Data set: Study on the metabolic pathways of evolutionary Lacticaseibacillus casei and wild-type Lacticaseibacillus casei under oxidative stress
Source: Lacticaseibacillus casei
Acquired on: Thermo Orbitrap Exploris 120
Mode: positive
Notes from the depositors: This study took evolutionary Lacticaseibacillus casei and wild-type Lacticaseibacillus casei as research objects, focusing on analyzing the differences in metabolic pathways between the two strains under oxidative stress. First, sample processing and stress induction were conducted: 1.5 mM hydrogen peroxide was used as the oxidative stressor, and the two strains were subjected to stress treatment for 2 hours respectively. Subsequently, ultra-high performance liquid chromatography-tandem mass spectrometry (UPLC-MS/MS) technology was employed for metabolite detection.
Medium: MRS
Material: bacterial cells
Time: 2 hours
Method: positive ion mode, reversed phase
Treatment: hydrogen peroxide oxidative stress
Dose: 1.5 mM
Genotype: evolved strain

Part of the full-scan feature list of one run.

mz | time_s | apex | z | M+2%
755.3569 | 189 | 1.4e7 | 1 | 15
378.1818 | 189 | 1.3e7 | 2 | -
764.3637 | 189 | 6.5e6 | 1 | -
201.0449 | 189 | 5.3e6 | - | -
674.7996 | 189 | 5.0e6 | 2 | -
480.1990 | 189 | 4.1e6 | - | -
776.7001 | 189 | 3.8e6 | 3 | -
314.2072 | 189 | 3.5e6 | - | -
366.2003 | 189 | 3.2e6 | 2 | -
242.1497 | 189 | 3.1e6 | - | -
684.2726 | 189 | 2.7e6 | - | -
428.2500 | 189 | 1.3e7 | 1 | -
942.9114 | 189 | 4.6e6 | 2 | -
420.2399 | 189 | 4.4e6 | 2 | -
472.2765 | 189 | 3.6e6 | - | -
514.2811 | 189 | 3.5e6 | 2 | -
338.1345 | 189 | 3.1e6 | - | -
461.2608 | 189 | 2.5e6 | - | -
209.1384 | 189 | 2.3e6 | - | -
614.3149 | 189 | 2.2e6 | - | -
408.1780 | 189 | 2.1e6 | - | -
451.2406 | 189 | 2.0e6 | - | -
569.2874 | 189 | 2.0e6 | 3 | -
584.3038 | 189 | 1.4e7 | 1 | -
540.7932 | 189 | 1.4e7 | 2 | -
594.2439 | 189 | 9.9e6 | 1 | -
484.2459 | 189 | 8.8e6 | 2 | -
411.2348 | 189 | 6.8e6 | 2 | -
532.2562 | 189 | 5.3e6 | 2 | -
258.6605 | 189 | 4.7e6 | - | -
607.2963 | 189 | 3.9e6 | 2 | -
967.4864 | 189 | 3.1e6 | - | -
442.2148 | 189 | 2.6e6 | - | -
670.8367 | 189 | 2.1e6 | 2 | -
388.2188 | 189 | 2.1e6 | - | -
546.7696 | 189 | 1.0e7 | 2 | -
208.6467 | 189 | 5.3e6 | 2 | -
390.1870 | 189 | 5.2e6 | - | -
794.3798 | 189 | 3.9e6 | 2 | -
318.2022 | 189 | 3.7e6 | - | -
781.3548 | 189 | 2.6e6 | 2 | -
697.3388 | 189 | 2.5e6 | 2 | -
293.1911 | 189 | 2.4e6 | - | -
229.6577 | 189 | 2.3e6 | - | -
837.3733 | 189 | 2.2e6 | - | -
384.7721 | 190 | 1.2e7 | 2 | -
498.2434 | 190 | 5.3e6 | 2 | -
591.2742 | 190 | 4.9e6 | 2 | -
280.1292 | 190 | 4.5e6 | - | -
786.3632 | 190 | 3.7e6 | 1 | -
459.2444 | 190 | 3.6e6 | - | -
362.1920 | 190 | 2.8e6 | - | -
578.2904 | 190 | 2.5e6 | 2 | -
768.5376 | 190 | 2.3e6 | - | -
854.3797 | 190 | 2.1e6 | 3 | -
592.2725 | 190 | 1.4e7 | 1 | 6
265.1958 | 190 | 7.1e6 | 2 | -
486.2559 | 190 | 7.0e6 | 1 | -
691.3290 | 190 | 6.3e6 | 2 | -
262.1185 | 190 | 6.1e6 | - | -
599.2984 | 190 | 5.8e6 | 2 | -
814.8815 | 190 | 5.0e6 | 2 | -
368.1452 | 190 | 4.4e6 | - | -
201.1233 | 190 | 3.8e6 | - | -
504.2292 | 190 | 3.7e6 | - | -
346.2336 | 190 | 3.6e6 | - | -
662.8186 | 190 | 2.7e6 | 2 | -
939.9265 | 190 | 2.6e6 | 2 | -
453.2333 | 190 | 2.4e6 | - | -
426.2164 | 190 | 2.2e6 | 2 | -
642.3205 | 190 | 2.2e6 | 2 | -
679.3495 | 190 | 2.1e6 | - | -
464.7461 | 190 | 2.1e6 | - | -
571.2723 | 190 | 2.0e6 | - | -
737.3394 | 190 | 2.0e6 | 2 | -
346.1974 | 190 | 8.2e6 | 1 | -
790.3755 | 190 | 5.1e6 | 3 | -
429.2343 | 190 | 4.9e6 | - | -
405.2116 | 190 | 4.3e6 | 2 | -
471.2563 | 190 | 4.3e6 | - | -
558.2759 | 190 | 4.0e6 | - | -
782.3731 | 190 | 3.7e6 | 2 | -
846.7464 | 190 | 3.4e6 | 3 | -
624.3368 | 190 | 2.9e6 | - | -
712.3650 | 190 | 2.7e6 | - | -
401.2395 | 190 | 2.1e6 | - | -
831.3840 | 190 | 2.1e6 | - | -
682.3497 | 190 | 2.1e6 | - | -
261.1445 | 190 | 8.5e6 | - | -
293.1132 | 190 | 5.6e6 | - | -
310.1398 | 190 | 3.0e6 | - | -
713.3458 | 190 | 2.6e6 | - | -
417.7087 | 190 | 2.0e6 | 2 | -
453.2031 | 190 | 2.0e6 | - | -
282.1343 | 190 | 1.9e6 | - | -
264.1447 | 191 | 7.5e6 | 2 | -
357.1768 | 191 | 6.2e6 | - | -
298.5200 | 191 | 4.9e6 | 3 | -
295.1652 | 191 | 3.2e6 | - | -
541.5975 | 191 | 2.6e6 | 3 | -
393.2239 | 191 | 2.5e6 | - | -
447.2766 | 191 | 2.4e6 | 2 | -
371.1930 | 191 | 2.2e6 | - | -
295.1290 | 191 | 2.1e6 | - | -
673.8579 | 191 | 1.9e6 | - | -
451.2189 | 191 | 9.1e6 | 1 | -
378.2026 | 191 | 8.6e6 | 1 | -
490.7380 | 191 | 4.9e6 | 2 | -
625.7990 | 191 | 4.7e6 | 2 | -
362.7591 | 191 | 4.6e6 | 2 | -
497.2724 | 191 | 4.2e6 | - | -
589.2869 | 191 | 4.2e6 | 2 | -
242.1499 | 191 | 3.8e6 | - | -
674.3516 | 191 | 3.1e6 | 2 | -
667.3110 | 191 | 2.7e6 | 2 | -
634.2824 | 191 | 2.5e6 | 1 | -
361.6723 | 191 | 2.3e6 | - | -
323.1704 | 191 | 2.3e6 | - | -
403.2551 | 191 | 2.1e6 | - | -
229.1259 | 191 | 2.0e6 | - | -
882.4693 | 191 | 9.0e6 | 1 | 11
630.3077 | 191 | 2.6e6 | - | -
324.1556 | 191 | 2.6e6 | - | -
673.3155 | 191 | 2.0e6 | - | -
690.3260 | 192 | 1.4e7 | 2 | -
800.3879 | 192 | 1.3e7 | 3 | -
685.3521 | 192 | 1.0e7 | 1 | -
263.9350 | 192 | 9.9e6 | - | -
351.2433 | 192 | 9.1e6 | 3 | -
661.8143 | 192 | 4.8e6 | 2 | -
424.2015 | 192 | 4.7e6 | 2 | -
576.3027 | 192 | 4.5e6 | - | -
518.2603 | 192 | 4.2e6 | 2 | -
478.2701 | 192 | 3.8e6 | 2 | -
440.2507 | 192 | 3.4e6 | 1 | -
606.2618 | 192 | 3.3e6 | - | -
343.1792 | 192 | 3.0e6 | - | -
243.6857 | 192 | 2.5e6 | - | -
197.1285 | 192 | 2.4e6 | - | -
289.1439 | 192 | 2.3e6 | - | -
475.2406 | 192 | 2.1e6 | - | -
526.3618 | 192 | 2.0e6 | 2 | -
260.1605 | 192 | 1.9e6 | - | -
231.1703 | 192 | 1.5e7 | 1 | -
281.1133 | 192 | 1.3e7 | 1 | -
532.7727 | 192 | 9.9e6 | 2 | -
472.2405 | 192 | 7.2e6 | 1 | -
440.2142 | 192 | 6.1e6 | 1 | -
399.2603 | 192 | 5.0e6 | 1 | -
374.2287 | 192 | 5.0e6 | - | -
657.2736 | 192 | 5.0e6 | 1 | -
276.1344 | 192 | 5.0e6 | - | -
203.1390 | 192 | 4.5e6 | - | -
573.2839 | 192 | 3.1e6 | 2 | -
389.2397 | 192 | 2.7e6 | - | -
887.9171 | 192 | 2.6e6 | 2 | -
523.7536 | 192 | 2.5e6 | 2 | -
629.3286 | 192 | 2.5e6 | - | -
577.8187 | 192 | 2.1e6 | 2 | -
649.3238 | 192 | 2.1e6 | 2 | -
146.0601 | 192 | 2.1e6 | - | -
720.8340 | 192 | 4.7e6 | 2 | -
334.7298 | 192 | 2.9e6 | - | -
603.3162 | 192 | 2.6e6 | - | -
453.5640 | 192 | 2.2e6 | 3 | -
526.2567 | 192 | 2.1e6 | - | -
618.2975 | 192 | 2.1e6 | 2 | -
788.3788 | 192 | 2.1e6 | - | -
841.4116 | 192 | 2.0e6 | - | -
389.2035 | 192 | 1.9e6 | - | -
345.2135 | 192 | 5.6e6 | - | -
631.7919 | 192 | 4.0e6 | 2 | -
252.9285 | 192 | 3.8e6 | - | -
823.0805 | 192 | 3.0e6 | 3 | -
302.1606 | 192 | 2.7e6 | - | -
590.3122 | 192 | 2.4e6 | 2 | -
843.0750 | 192 | 2.2e6 | 1 | -
843.7488 | 192 | 2.2e6 | - | -
529.2617 | 192 | 2.1e6 | - | -
479.2511 | 192 | 2.0e6 | - | -
458.2612 | 193 | 1.3e7 | 1 | -
610.3240 | 193 | 1.2e7 | 2 | -
252.6776 | 193 | 7.3e6 | 2 | -
272.1787 | 193 | 6.3e6 | 2 | -
271.5259 | 193 | 5.9e6 | 3 | -
662.8419 | 193 | 5.1e6 | 2 | -
235.1078 | 193 | 4.7e6 | - | -
336.5680 | 193 | 4.1e6 | 3 | -
302.2075 | 193 | 3.3e6 | - | -
316.2232 | 193 | 3.3e6 | - | -
429.2709 | 193 | 2.8e6 | - | -
485.2720 | 193 | 2.7e6 | - | -
583.2771 | 193 | 2.6e6 | 2 | -
454.2663 | 193 | 2.6e6 | - | -
233.1497 | 193 | 2.3e6 | - | -
476.2346 | 193 | 2.2e6 | - | -
914.4558 | 193 | 2.2e6 | - | -
406.7852 | 193 | 2.1e6 | - | -
461.2260 | 193 | 2.0e6 | - | -
171.1129 | 193 | 1.1e7 | - | -
